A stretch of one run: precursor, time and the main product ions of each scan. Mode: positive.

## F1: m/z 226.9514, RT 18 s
#1 [90.977] 100
#2 [137.012] 5
#3 [139.009] 13
#4 [157.019] 6
#5 [158.964] 11
#6 [165.007] 12
#7 [167.003] 47
#8 [185.014] 8

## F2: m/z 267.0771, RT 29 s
#1 [79.021] 5
#2 [144.947] 35
#3 [176.055] 4
#4 [178.966] 3
#5 [188.937] 16
#6 [203.079] 48
#7 [204.965] 9
#8 [206.947] 11
#9 [206.964] 17
#10 [267.077] 100

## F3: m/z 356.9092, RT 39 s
#1 [90.977] 100
#2 [220.934] 83
#3 [288.922] 40

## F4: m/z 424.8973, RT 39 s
#1 [90.977] 100
#2 [220.934] 86
#3 [288.922] 52

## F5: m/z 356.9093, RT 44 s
#1 [90.977] 100
#2 [220.934] 76
#3 [288.922] 35

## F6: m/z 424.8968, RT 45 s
#1 [90.977] 100
#2 [220.934] 87
#3 [288.922] 53

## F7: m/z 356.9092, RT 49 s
#1 [90.977] 100
#2 [220.934] 80
#3 [288.922] 31

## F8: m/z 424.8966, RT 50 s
#1 [90.977] 100
#2 [220.934] 81
#3 [288.921] 44

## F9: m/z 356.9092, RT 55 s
#1 [90.977] 100
#2 [220.934] 81
#3 [288.922] 36

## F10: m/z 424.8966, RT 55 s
#1 [90.977] 100
#2 [220.934] 79
#3 [288.922] 50

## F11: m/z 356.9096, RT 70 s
#1 [90.977] 100
#2 [220.934] 79
#3 [288.922] 34

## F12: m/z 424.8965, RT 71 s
#1 [90.977] 100
#2 [220.934] 78
#3 [288.922] 57

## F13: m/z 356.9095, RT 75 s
#1 [90.977] 100
#2 [220.935] 84
#3 [288.922] 42

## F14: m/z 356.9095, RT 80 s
#1 [90.977] 100
#2 [220.934] 93
#3 [288.922] 36

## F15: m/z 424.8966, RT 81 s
#1 [90.977] 100
#2 [220.934] 82
#3 [288.921] 52

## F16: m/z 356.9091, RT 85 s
#1 [90.977] 100
#2 [220.934] 76
#3 [288.922] 37

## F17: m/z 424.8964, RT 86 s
#1 [90.977] 100
#2 [220.934] 87
#3 [288.922] 54

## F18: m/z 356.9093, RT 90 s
#1 [90.977] 100
#2 [220.934] 84
#3 [288.922] 39

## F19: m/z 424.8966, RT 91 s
#1 [90.977] 100
#2 [220.934] 88
#3 [288.922] 51

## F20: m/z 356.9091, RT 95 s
#1 [90.977] 100
#2 [220.934] 84
#3 [288.922] 40

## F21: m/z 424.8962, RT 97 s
#1 [90.977] 100
#2 [220.934] 80
#3 [288.922] 54

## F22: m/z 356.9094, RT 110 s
#1 [90.977] 100
#2 [220.934] 70
#3 [288.921] 38

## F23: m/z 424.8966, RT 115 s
#1 [90.977] 100
#2 [220.934] 72
#3 [288.922] 59

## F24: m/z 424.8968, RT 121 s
#1 [90.977] 100
#2 [220.934] 78
#3 [288.922] 49

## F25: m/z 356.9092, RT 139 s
#1 [90.977] 100
#2 [220.934] 79
#3 [288.921] 42

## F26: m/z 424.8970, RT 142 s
#1 [90.977] 100
#2 [220.913] 4
#3 [220.934] 82
#4 [288.922] 48

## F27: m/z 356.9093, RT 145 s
#1 [90.977] 100
#2 [220.934] 74
#3 [288.922] 33

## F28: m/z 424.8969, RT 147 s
#1 [90.977] 100
#2 [220.934] 80
#3 [288.921] 59

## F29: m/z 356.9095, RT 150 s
#1 [90.977] 100
#2 [195.065] 10
#3 [220.935] 84
#4 [288.922] 40

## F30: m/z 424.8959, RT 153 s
#1 [90.977] 100
#2 [220.934] 92
#3 [288.922] 50

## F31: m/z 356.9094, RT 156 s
#1 [90.977] 100
#2 [220.934] 76
#3 [288.922] 37

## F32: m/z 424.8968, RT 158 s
#1 [90.977] 100
#2 [220.934] 86
#3 [288.922] 52

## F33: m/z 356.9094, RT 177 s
#1 [90.977] 100
#2 [220.934] 81
#3 [288.922] 42

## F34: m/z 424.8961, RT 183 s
#1 [90.977] 100
#2 [220.935] 97
#3 [288.922] 65

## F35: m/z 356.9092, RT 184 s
#1 [90.977] 100
#2 [220.934] 79
#3 [288.922] 36

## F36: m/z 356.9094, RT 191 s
#1 [90.977] 100
#2 [220.935] 82
#3 [288.922] 35

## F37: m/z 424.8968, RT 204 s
#1 [90.977] 100
#2 [220.934] 83
#3 [288.922] 51

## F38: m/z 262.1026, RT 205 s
#1 [90.977] 20
#2 [162.050] 13
#3 [172.034] 4
#4 [220.935] 2
#5 [262.102] 100

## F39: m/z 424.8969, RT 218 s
#1 [90.977] 100
#2 [220.934] 83
#3 [288.922] 50

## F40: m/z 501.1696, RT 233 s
#1 [183.117] 13
#2 [201.127] 5
#3 [229.123] 4
#4 [279.158] 5
#5 [301.141] 59
#6 [327.116] 12
#7 [433.183] 100

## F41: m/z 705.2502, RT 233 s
#1 [183.116] 5
#2 [295.057] 100
#3 [301.140] 27
#4 [433.183] 52

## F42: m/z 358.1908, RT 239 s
#1 [165.091] 6
#2 [166.094] 8
#3 [167.097] 4
#4 [192.102] 20
#5 [193.105] 28
#6 [194.107] 22
#7 [358.191] 100

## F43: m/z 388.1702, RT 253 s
#1 [103.013] 54
#2 [132.039] 8
#3 [147.003] 100
#4 [172.071] 10
#5 [188.066] 51
#6 [206.076] 6
#7 [228.097] 21
#8 [264.157] 61
#9 [286.140] 8
#10 [388.171] 15

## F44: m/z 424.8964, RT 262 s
#1 [90.977] 100
#2 [220.913] 5
#3 [220.934] 91
#4 [288.922] 53

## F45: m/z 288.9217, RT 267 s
#1 [90.977] 100
#2 [153.018] 18
#3 [220.934] 39

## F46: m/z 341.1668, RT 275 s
#1 [137.059] 25
#2 [187.075] 11
#3 [239.070] 6
#4 [263.106] 7
#5 [270.088] 16
#6 [271.096] 13
#7 [291.101] 21
#8 [296.139] 100
#9 [323.127] 13
#10 [324.134] 59

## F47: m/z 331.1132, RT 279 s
#1 [313.102] 100
#2 [331.112] 48

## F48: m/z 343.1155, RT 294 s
#1 [237.055] 2
#2 [255.065] 3
#3 [261.092] 6
#4 [271.075] 4
#5 [279.102] 5
#6 [289.086] 17
#7 [297.112] 3
#8 [307.096] 14
#9 [325.107] 16
#10 [343.115] 100

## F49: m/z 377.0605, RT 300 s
#1 [151.013] 15
#2 [169.023] 52
#3 [195.003] 100
#4 [227.029] 31
#5 [359.050] 5

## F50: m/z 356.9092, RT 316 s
#1 [90.977] 100
#2 [220.934] 82
#3 [288.922] 38
#4 [339.076] 5

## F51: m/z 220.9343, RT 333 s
#1 [90.977] 100
#2 [109.101] 4
#3 [147.117] 7
#4 [166.028] 28
#5 [175.033] 64
#6 [184.039] 6
#7 [189.044] 8
#8 [198.049] 5
#9 [203.179] 9

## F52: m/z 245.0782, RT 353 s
#1 [84.960] 45
#2 [102.970] 7
#3 [162.973] 34
#4 [180.984] 100
#5 [198.995] 12
#6 [204.000] 11
#7 [245.078] 30

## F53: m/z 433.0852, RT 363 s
#1 [335.052] 11
#2 [350.076] 19
#3 [365.099] 100

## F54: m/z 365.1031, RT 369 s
#1 [90.977] 4
#2 [187.039] 2
#3 [300.212] 2
#4 [335.052] 27
#5 [350.075] 37
#6 [365.100] 100

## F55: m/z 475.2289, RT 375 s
#1 [273.146] 16
#2 [291.156] 92
#3 [407.240] 100

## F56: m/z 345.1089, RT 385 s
#1 [84.100] 14
#2 [105.033] 47
#3 [203.070] 41
#4 [327.120] 17
#5 [345.106] 100

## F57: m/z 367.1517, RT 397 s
#1 [90.977] 4
#2 [91.864] 2
#3 [171.042] 3
#4 [186.065] 41
#5 [267.062] 8
#6 [367.152] 100

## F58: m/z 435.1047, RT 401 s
#1 [90.977] 23
#2 [165.055] 15
#3 [187.036] 20
#4 [205.047] 9
#5 [231.028] 6
#6 [267.062] 100
#7 [271.057] 7
#8 [367.116] 25
#9 [407.109] 14
#10 [435.105] 47

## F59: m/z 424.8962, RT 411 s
#1 [90.977] 100
#2 [220.934] 90
#3 [288.921] 56

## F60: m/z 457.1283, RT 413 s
#1 [91.864] 5
#2 [275.249] 5
#3 [303.743] 4
#4 [320.065] 15
#5 [335.087] 7
#6 [359.050] 53
#7 [374.072] 22
#8 [375.082] 5
#9 [389.096] 52
#10 [457.125] 100

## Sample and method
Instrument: Q Exactive
Sample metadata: material: NIH natural product standard mixture; treatment: post-column sodium acetate
Data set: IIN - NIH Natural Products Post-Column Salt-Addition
